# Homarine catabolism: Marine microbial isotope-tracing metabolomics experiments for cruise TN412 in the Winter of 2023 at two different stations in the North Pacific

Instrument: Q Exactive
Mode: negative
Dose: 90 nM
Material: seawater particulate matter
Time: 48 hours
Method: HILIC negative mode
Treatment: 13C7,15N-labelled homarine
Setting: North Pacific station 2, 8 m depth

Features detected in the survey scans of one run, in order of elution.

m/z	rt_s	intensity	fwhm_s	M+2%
89.013	482	1.2e5	11	-
188.057	482	4.8e4	12	-
134.059	482	4.3e4	11	-
191.057	482	4.3e4	52	-
147.030	482	4.0e4	26	-
178.071	483	3.7e5	15	-
116.071	483	3.6e5	15	-
185.083	483	8.9e4	10	-
237.089	483	4.5e4	21	-
61.017	484	2.7e5	5	-
161.082	484	1.3e5	31	-
130.086	484	9.8e4	12	-
94.040	484	7.2e4	7	-
204.089	484	7.2e4	11	-
115.029	484	6.3e4	22	-
159.077	484	6.1e4	20	-
95.060	484	6.0e4	10	-
79.029	484	5.9e4	37	-
155.035	484	5.7e4	6	-
131.043	484	5.2e4	10	-
230.105	484	4.9e4	19	-
200.057	484	4.6e4	10	-
154.061	484	4.2e4	13	-
205.073	484	4.1e4	28	-
76.969	484	4.1e5	39	-
169.098	484	2.0e5	102	-
337.906	485	5.0e4	24	-
346.011	485	4.2e4	11	-
124.990	486	2.2e5	5	-
61.017	487	3.5e5	12	-
212.235	487	4.0e4	8	-
115.039	491	6.8e4	19	-
612.797	493	5.1e4	8	-
114.935	493	4.4e4	16	-
158.035	493	4.1e4	34	-
146.965	494	1.3e5	61	-
129.031	494	8.6e4	13	-
134.048	494	7.8e4	24	-
148.043	494	5.4e4	11	-
61.001	495	1.5e5	7	-
159.029	495	8.1e4	19	-
105.045	495	4.1e5	4	-
67.029	495	1.3e5	37	-
367.882	495	9.9e4	5	-
162.041	495	9.3e4	7	-
117.020	495	6.4e4	11	-
150.016	495	5.9e4	22	-
199.073	495	5.1e4	23	-
143.035	495	4.8e4	35	-
151.050	495	4.2e4	60	-
82.029	497	4.2e5	34	-
110.035	497	2.8e5	30	-
65.997	497	2.5e5	7	-
99.019	497	1.5e5	21	-
134.071	497	1.3e5	19	-
202.073	497	9.6e4	14	-
104.024	497	9.3e4	7	-
61.027	497	6.8e4	65	-
123.019	497	5.9e4	26	-
148.062	497	5.7e4	9	-
242.104	497	5.0e4	17	-
131.043	497	4.7e4	19	-
211.073	497	4.2e4	31	-
84.990	497	5.6e4	13	-
154.061	497	3.9e4	14	-
146.972	498	9.8e4	19	-
96.008	498	8.6e4	7	-
186.965	498	6.2e4	20	-
105.045	499	4.2e5	25	-
139.050	499	6.0e4	21	-
79.956	500	1.9e5	19	-
122.975	500	5.7e4	19	-
144.957	501	7.4e4	17	-
358.902	501	7.4e4	7	-
156.056	501	7.3e4	10	-
252.938	502	9.3e4	20	-
209.969	502	7.4e4	19	-
243.100	502	4.1e4	13	-
76.987	503	1.5e5	10	-
125.990	503	6.7e4	17	-
140.046	503	6.4e4	27	-
200.057	503	4.6e4	19	-
108.019	504	1.7e5	36	-
178.062	504	4.7e4	30	-
193.073	504	4.0e4	21	-
109.005	505	1.1e5	8	-
165.041	505	3.9e4	12	-
87.044	506	2.4e5	142	-
106.980	506	1.3e5	18	-
155.035	506	4.1e4	23	-
80.964	507	3.3e5	34	-
135.030	507	9.4e4	21	-
546.825	507	4.2e4	31	-
267.074	508	1.5e5	11	-
292.930	508	6.9e4	16	-
85.040	509	4.5e4	19	-
72.008	509	4.9e4	42	-
61.017	510	2.7e5	7	-
146.024	510	4.5e4	35	-
179.057	511	6.0e4	17	-
151.039	511	4.3e4	22	-
61.036	512	6.2e4	31	-
214.081	513	1.3e5	8	-
84.044	515	4.9e4	59	-
284.268	516	4.4e4	5	-
347.886	517	9.3e4	49	-
506.833	518	6.7e4	42	-
612.797	518	6.0e4	37	-
61.017	519	3.7e5	5	-
367.882	519	8.0e4	16	-
137.046	519	7.2e4	6	-
194.905	519	6.7e4	42	-
212.236	519	4.6e4	23	-
137.940	519	4.5e4	12	-
157.061	521	4.4e4	11	-
147.067	521	4.2e5	4	-
122.035	521	3.9e5	6	-
66.008	521	3.6e5	4	-
173.083	521	2.9e5	4	-
294.904	521	2.8e5	67	-
135.067	521	2.8e5	4	-
200.094	521	1.6e5	4	-
90.970	521	1.4e5	38	-
179.057	521	1.2e5	6	-
160.062	521	1.2e5	6	-
201.078	521	9.4e4	5	-
191.093	521	9.2e4	8	-
174.067	521	9.1e4	9	-
139.050	521	8.5e4	4	-
176.082	521	7.1e4	5	-
199.073	521	6.4e4	6	-
146.054	521	6.4e4	6	-
205.073	521	6.4e4	18	-
188.057	521	6.3e4	33	-
117.045	521	6.2e4	17	-
239.105	521	5.6e4	52	-
117.019	521	4.7e4	9	-
115.050	521	4.2e4	11	-
140.977	521	4.1e4	16	-
114.935	521	4.0e4	12	-
61.004	522	5.8e4	38	-
272.019	522	5.2e4	41	-
61.001	525	3.1e5	10	-
400.868	525	3.0e5	50	-
105.045	525	2.6e5	6	-
268.925	525	6.3e4	35	-
377.983	526	5.7e4	50	-
101.980	526	4.3e4	47	-
180.052	527	6.5e4	9	-
199.170	529	4.4e4	10	-
72.992	529	4.3e4	8	-
211.912	530	7.2e4	6	-
242.078	530	5.8e4	12	-
95.975	530	5.1e4	37	-
145.983	530	4.0e4	11	-
135.030	531	6.5e4	13	-
137.046	531	5.4e4	10	-
61.001	532	3.6e5	52	-
183.067	532	5.9e4	8	-
142.040	533	4.5e4	41	-
84.019	533	9.5e4	9	-
61.004	533	6.3e4	12	-
228.089	533	4.8e4	26	-
140.046	534	6.0e4	17	-
95.060	534	5.0e4	24	-
196.062	535	4.7e4	9	-
79.029	536	4.0e4	16	-
148.112	537	3.9e4	41	-
61.017	538	3.5e5	6	-
172.957	538	2.4e5	41	-
101.023	538	5.6e4	23	-
96.976	539	1.5e5	77	-
160.097	539	6.1e4	13	-
115.029	539	5.4e4	24	-
122.071	539	5.2e4	43	-
148.062	539	4.8e4	22	-
191.057	539	4.3e4	26	-
102.055	542	1.3e5	57	-
170.996	542	9.4e4	51	-
172.023	542	6.4e4	10	-
61.017	543	3.8e5	11	-
93.045	543	5.3e4	15	-
239.140	543	5.0e4	10	-
336.889	543	4.5e4	10	-
178.062	543	4.1e4	27	-
150.041	544	3.4e5	12	-
117.045	544	5.2e4	13	-
151.039	544	4.3e4	26	-
146.054	544	4.1e4	20	-
255.100	545	3.9e4	12	-
95.979	546	2.0e5	296	-
103.998	546	4.8e4	22	-
154.947	547	1.0e5	41	-
116.034	548	4.2e4	13	-
75.993	548	3.9e4	9	-
312.902	549	4.6e4	28	-
180.958	551	6.6e4	27	-
246.930	551	6.2e4	40	-
116.071	552	1.1e5	14	-
171.138	552	4.4e4	51	-
